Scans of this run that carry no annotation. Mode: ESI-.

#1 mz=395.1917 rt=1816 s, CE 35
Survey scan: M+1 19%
161.012 3
171.111 2
215.141 18
233.183 21
249.225 2
263.084 6
333.347 4
335.209 4
349.241 100
351.286 7
375.367 2
377.345 23

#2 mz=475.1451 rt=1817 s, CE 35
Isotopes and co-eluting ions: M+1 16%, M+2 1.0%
142.979 3
148.957 5
156.952 15
161.117 2
173.096 20
175.034 16
179.072 4
214.886 6
299.145 13
357.300 8
367.295 2
369.161 5
395.337 6
413.236 15
415.275 53
427.428 2
431.258 4
439.320 22
457.291 100

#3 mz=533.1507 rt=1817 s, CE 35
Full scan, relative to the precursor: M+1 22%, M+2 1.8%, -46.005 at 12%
151.126 4
206.234 4
214.850 3
218.820 4
225.052 3
233.057 3
295.068 2
325.206 38
355.010 2
371.157 6
385.035 7
399.145 17
401.161 2
404.213 4
409.463 3
417.072 24
419.413 9
432.431 6
443.264 2
445.120 4
457.462 3
459.220 3
472.987 4
487.087 100
489.267 14
494.911 7
495.573 4
497.285 29
515.209 15

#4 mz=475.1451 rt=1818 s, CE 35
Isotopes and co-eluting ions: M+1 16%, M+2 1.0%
156.948 15
172.987 17
174.957 23
176.047 4
178.990 4
215.031 9
299.243 17
300.237 3
339.281 6
357.311 6
369.225 4
395.177 8
396.079 4
413.274 8
415.115 51
416.207 9
431.435 3
439.375 17
440.289 3
457.214 100
458.279 21

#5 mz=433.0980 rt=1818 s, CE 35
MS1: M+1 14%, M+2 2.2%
124.944 3
149.006 2
149.965 8
151.049 3
166.979 6
167.981 27
169.082 8
179.042 4
222.978 4
239.093 11
257.073 21
258.112 3
283.115 10
301.095 100
302.118 14
343.125 2
371.211 2
389.300 6
415.152 61
416.177 13

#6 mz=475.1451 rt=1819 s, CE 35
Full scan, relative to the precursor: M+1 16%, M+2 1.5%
156.943 12
172.997 14
175.018 21
193.207 2
215.067 7
281.222 3
299.184 14
337.342 4
339.039 4
357.346 3
369.267 8
395.357 5
413.229 11
415.280 25
416.231 10
439.291 9
440.198 2
457.250 100
458.324 18

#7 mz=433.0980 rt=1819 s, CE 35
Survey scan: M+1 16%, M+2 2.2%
124.976 4
149.959 7
151.067 2
167.049 9
167.978 28
169.044 11
179.090 4
223.129 4
239.194 12
257.140 20
258.142 3
283.094 10
301.095 100
302.208 16
343.181 2
371.134 2
389.193 7
390.219 2
415.194 65
416.171 15

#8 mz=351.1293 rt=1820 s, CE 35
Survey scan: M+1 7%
127.119 2
171.072 4
189.053 82
231.038 11
261.018 31
291.122 100
333.240 3

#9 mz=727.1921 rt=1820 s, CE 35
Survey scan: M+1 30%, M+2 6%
303.098 3
321.182 6
387.087 10
405.115 6
623.311 10
667.372 2
685.274 3
709.300 100

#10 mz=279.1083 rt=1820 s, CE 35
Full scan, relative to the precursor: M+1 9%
88.887 7
100.949 10
113.049 7
116.933 100
118.940 9
130.986 4
143.029 4
159.068 8
161.002 3
179.069 3
233.066 2

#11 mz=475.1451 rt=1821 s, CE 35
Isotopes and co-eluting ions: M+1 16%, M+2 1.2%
143.067 2
156.971 15
173.016 12
175.124 15
178.961 2
214.947 8
299.210 11
337.229 3
339.105 3
357.281 2
369.221 9
395.214 6
399.331 3
413.258 10
415.298 32
416.267 7
439.343 12
457.193 100
458.310 20

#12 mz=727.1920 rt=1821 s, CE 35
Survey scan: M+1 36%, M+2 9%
303.090 6
321.164 3
387.129 7
405.328 3
563.267 3
623.276 13
685.290 2
709.296 100

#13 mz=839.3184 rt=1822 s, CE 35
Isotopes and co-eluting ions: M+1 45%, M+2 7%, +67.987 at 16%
342.982 4
391.060 8
417.065 15
441.031 19
457.156 18
475.269 100
537.493 8
538.406 3
545.068 9
561.610 6
566.094 6
693.877 6
710.563 13
715.472 8
723.231 5
751.199 9
755.173 10
776.880 16
793.217 5
794.744 6
809.347 5
816.373 16
820.652 34

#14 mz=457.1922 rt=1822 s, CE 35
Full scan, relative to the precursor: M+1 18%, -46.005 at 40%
324.329 2
394.316 2
395.159 2
411.340 100
421.289 3
439.356 21

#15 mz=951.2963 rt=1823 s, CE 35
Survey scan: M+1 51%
469.372 2
475.325 100
592.381 3

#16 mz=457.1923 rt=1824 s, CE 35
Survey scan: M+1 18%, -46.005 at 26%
385.304 3
395.307 2
411.256 100
439.264 10

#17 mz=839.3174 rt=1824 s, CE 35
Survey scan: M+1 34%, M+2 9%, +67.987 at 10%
243.187 5
325.126 12
343.181 2
407.167 4
451.714 5
475.265 100
475.997 6
482.484 7
486.254 2
494.682 13
497.069 5
549.238 3
577.548 4
588.067 5
625.265 7
639.622 8
641.369 5
663.649 13
707.611 6
776.537 9
795.064 4
795.711 2
806.186 8
817.495 7
820.535 24
821.336 38

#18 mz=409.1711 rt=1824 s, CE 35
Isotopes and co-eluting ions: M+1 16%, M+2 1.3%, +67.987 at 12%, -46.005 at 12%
124.974 2
158.924 2
161.030 15
174.895 6
235.144 15
275.147 2
279.206 100
293.257 5
349.194 3
351.317 10
363.251 5
364.258 43
365.304 48
393.265 15

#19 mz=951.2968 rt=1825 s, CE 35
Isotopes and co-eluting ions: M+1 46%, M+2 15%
475.336 100
539.128 2

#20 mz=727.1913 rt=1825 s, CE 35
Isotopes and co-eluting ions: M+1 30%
303.038 4
321.185 4
387.073 7
405.153 3
623.360 10
685.160 2
709.193 100

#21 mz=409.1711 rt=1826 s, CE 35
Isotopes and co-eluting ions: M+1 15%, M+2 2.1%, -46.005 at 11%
156.965 11
158.936 2
160.973 25
174.860 18
233.093 3
235.141 44
274.990 2
279.166 100
293.134 12
329.174 3
343.073 4
349.224 11
351.217 21
363.667 40
364.320 89
365.328 83
367.165 6
375.243 8
393.225 45

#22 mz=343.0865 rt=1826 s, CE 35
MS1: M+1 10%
100.992 45
112.904 100
118.964 95
124.954 10
130.943 25
142.990 53
148.980 7
158.992 20
161.054 80
163.046 49
179.022 36
180.009 3
181.033 19
189.827 3
237.056 10
249.052 19
297.123 8
299.005 6
333.132 3

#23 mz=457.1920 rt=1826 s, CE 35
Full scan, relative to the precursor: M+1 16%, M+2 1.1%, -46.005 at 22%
411.241 100
439.339 5

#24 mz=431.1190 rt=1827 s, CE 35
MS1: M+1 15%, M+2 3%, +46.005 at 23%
129.115 7
137.031 33
141.130 3
142.937 5
149.130 2
155.012 3
157.032 13
160.893 4
168.994 2
175.063 9
179.117 2
180.985 4
182.036 3
199.006 4
201.157 4
203.233 2
217.031 23
219.004 3
227.140 8
233.032 2
259.030 6
277.160 43
293.196 23
299.263 5
301.134 7
319.091 29
333.076 5
337.186 100
369.353 6
371.241 4
385.239 8
386.125 3
395.154 2
413.204 18

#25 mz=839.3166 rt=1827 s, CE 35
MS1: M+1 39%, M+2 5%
288.908 5
412.236 6
416.340 9
417.092 7
418.279 4
475.232 100
515.184 8
546.570 4
557.050 2
625.405 5
679.277 4
689.410 6
707.646 3
737.015 8
740.791 4
748.296 5
749.529 2
776.096 6
781.154 4
795.139 3
796.685 2
802.285 8
821.452 32
824.307 44

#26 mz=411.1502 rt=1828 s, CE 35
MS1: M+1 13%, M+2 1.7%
128.909 5
130.841 5
157.009 15
159.162 3
160.988 18
169.096 5
173.078 3
174.993 33
193.017 2
235.136 100
275.237 3
279.180 66
293.111 7
343.123 2
349.307 30
351.261 67
363.302 10
364.278 13
365.241 61
367.299 9
375.116 19
393.267 92

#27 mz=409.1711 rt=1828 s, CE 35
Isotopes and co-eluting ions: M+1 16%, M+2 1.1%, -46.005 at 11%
363.251 100

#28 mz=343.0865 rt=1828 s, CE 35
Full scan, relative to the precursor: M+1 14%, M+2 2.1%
98.921 3
100.945 75
112.997 100
119.048 98
124.900 15
130.923 31
142.983 69
145.048 5
149.004 28
158.901 32
160.963 93
163.104 87
179.080 37
181.064 42
199.108 3
209.088 3
211.208 4
237.164 22
248.956 18
253.280 3
263.030 2
281.200 5
297.181 4
299.967 2

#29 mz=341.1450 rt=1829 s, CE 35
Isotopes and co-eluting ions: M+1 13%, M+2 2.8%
112.920 26
114.992 2
118.906 26
125.059 8
135.114 5
136.102 3
139.029 14
142.946 23
158.913 5
161.031 24
179.071 60
191.228 2
210.199 2
221.265 5
229.060 2
243.280 3
246.874 3
249.033 3
257.068 5
259.160 4
265.996 2
277.781 5
295.158 100
297.076 3
298.189 6
322.377 3
323.120 12

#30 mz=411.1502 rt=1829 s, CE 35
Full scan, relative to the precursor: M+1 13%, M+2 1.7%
129.002 8
142.841 4
144.948 2
156.973 24
157.900 4
159.084 3
161.002 24
162.090 7
169.155 2
173.077 2
174.904 47
176.077 6
235.057 86
236.123 24
275.204 4
276.056 3
279.211 29
280.244 15
293.257 8
294.226 2
305.231 2
332.214 3
349.201 35
350.288 7
351.231 68
352.243 24
367.177 5
375.351 6
376.224 5
393.209 100
394.202 40

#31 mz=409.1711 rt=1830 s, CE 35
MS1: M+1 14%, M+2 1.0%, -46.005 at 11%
363.233 100

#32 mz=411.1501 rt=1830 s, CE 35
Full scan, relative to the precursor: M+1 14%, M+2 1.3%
128.967 4
156.945 20
158.022 2
158.940 3
161.077 18
173.027 3
175.041 46
176.042 4
235.130 79
275.164 5
277.270 2
279.183 29
280.132 4
293.234 10
305.287 2
331.309 5
337.173 4
349.275 27
350.283 4
351.275 62
352.291 9
375.222 11
393.233 100
394.305 15

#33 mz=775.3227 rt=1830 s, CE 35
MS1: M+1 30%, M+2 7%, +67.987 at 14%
411.250 100
412.188 2
539.207 2
612.463 3
621.465 3
654.579 3
658.893 4
756.473 5
757.653 3

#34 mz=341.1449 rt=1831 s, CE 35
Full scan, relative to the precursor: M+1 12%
100.869 7
113.060 28
118.961 23
124.909 5
130.992 7
135.111 22
138.936 10
142.996 37
148.983 20
158.836 4
160.896 11
169.103 2
179.078 40
207.070 7
207.769 4
209.048 3
221.110 5
226.105 7
234.031 6
241.019 7
255.001 11
256.878 3
265.986 2
279.198 2
295.218 100
297.351 6
298.162 3
305.270 4
323.169 12

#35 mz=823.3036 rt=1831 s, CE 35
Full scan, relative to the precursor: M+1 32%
411.212 100

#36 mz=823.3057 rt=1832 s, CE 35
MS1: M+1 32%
411.218 100

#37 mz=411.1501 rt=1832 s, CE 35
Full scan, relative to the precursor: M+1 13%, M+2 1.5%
129.026 10
130.957 5
136.867 3
156.997 23
158.096 4
158.970 5
160.956 24
174.941 58
175.958 8
235.049 100
236.119 32
275.036 3
276.139 4
279.239 9
293.222 11
294.065 6
337.057 3
349.226 28
350.212 14
351.152 67
352.216 30
368.403 2
375.428 18
376.264 3
393.219 96
394.268 39

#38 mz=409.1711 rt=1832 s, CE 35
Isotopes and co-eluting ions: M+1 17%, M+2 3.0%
277.145 7
293.201 2
363.184 100
391.341 4

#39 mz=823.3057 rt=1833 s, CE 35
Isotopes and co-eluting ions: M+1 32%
308.278 3
411.240 100
412.279 4
527.992 6
606.572 2
734.557 4
740.172 5
803.597 4
805.012 7
805.677 3

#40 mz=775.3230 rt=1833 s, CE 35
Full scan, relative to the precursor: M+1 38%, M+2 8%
411.160 100
431.294 7
626.329 3
637.462 2
688.471 2
739.628 2
744.058 5
755.590 2
756.716 8
757.409 5
766.582 7

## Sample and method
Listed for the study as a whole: Petroselinum crispum, blank sample
MS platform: LTQ-FT (Thermo Fisher Scientific)
This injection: organism: Petroselinum crispum; treatment: cultivation shelf grown, 34S labeled; cultivar: Paramount
Study: LC-MS analysis of parsley
